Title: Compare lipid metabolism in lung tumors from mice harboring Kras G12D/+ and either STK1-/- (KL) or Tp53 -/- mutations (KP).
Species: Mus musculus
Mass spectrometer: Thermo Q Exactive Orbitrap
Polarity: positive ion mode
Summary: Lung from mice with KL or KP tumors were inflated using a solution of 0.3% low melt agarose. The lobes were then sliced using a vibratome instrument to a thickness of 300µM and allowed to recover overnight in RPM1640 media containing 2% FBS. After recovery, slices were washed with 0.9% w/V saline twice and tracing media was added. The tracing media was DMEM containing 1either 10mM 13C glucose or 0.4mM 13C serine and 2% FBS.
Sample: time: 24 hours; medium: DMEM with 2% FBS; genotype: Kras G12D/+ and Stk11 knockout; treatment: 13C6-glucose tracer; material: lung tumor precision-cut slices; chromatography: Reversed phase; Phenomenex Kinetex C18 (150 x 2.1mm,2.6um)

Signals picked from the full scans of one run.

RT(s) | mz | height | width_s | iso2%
717 | 726.556 | 1.0e6 | 3 | -
717 | 691.510 | 9.6e5 | 6 | -
717 | 1455.137 | 8.9e5 | 4 | -
717 | 578.513 | 8.7e5 | 5 | -
718 | 835.595 | 8.8e6 | 6 | -
718 | 575.503 | 3.3e6 | 7 | -
718 | 882.602 | 2.3e6 | 6 | -
718 | 1572.101 | 2.1e6 | 6 | -
718 | 1484.052 | 2.0e6 | 5 | -
718 | 704.599 | 1.7e6 | 4 | -
718 | 702.592 | 1.6e6 | 5 | -
718 | 800.580 | 1.5e6 | 5 | -
718 | 711.515 | 1.3e6 | 5 | -
718 | 813.546 | 1.3e6 | 8 | -
718 | 1448.067 | 1.3e6 | 6 | -
718 | 710.512 | 1.2e6 | 9 | -
718 | 1461.059 | 1.1e6 | 4 | -
718 | 843.629 | 2.5e6 | 6 | 33
718 | 714.589 | 2.3e6 | 5 | -
718 | 762.504 | 1.8e6 | 5 | -
718 | 728.562 | 1.5e6 | 6 | -
718 | 725.552 | 1.2e6 | 6 | -
719 | 724.529 | 8.5e6 | 5 | 12
719 | 1548.099 | 5.7e6 | 6 | -
719 | 1615.151 | 5.0e6 | 6 | -
719 | 754.573 | 3.9e6 | 6 | -
719 | 1507.053 | 2.2e6 | 6 | -
719 | 815.607 | 1.6e6 | 6 | -
719 | 738.505 | 1.5e6 | 7 | -
719 | 971.789 | 1.4e6 | 8 | -
719 | 698.579 | 1.3e6 | 5 | 106
719 | 1598.116 | 1.3e6 | 3 | -
719 | 1640.162 | 1.2e6 | 4 | 84
719 | 792.589 | 8.4e6 | 6 | -
719 | 1504.133 | 8.0e6 | 5 | 38
719 | 1528.127 | 4.1e6 | 6 | -
719 | 742.573 | 2.9e6 | 4 | -
719 | 821.629 | 2.6e6 | 5 | 79
719 | 522.597 | 2.4e6 | 8 | -
719 | 818.622 | 1.6e6 | 6 | -
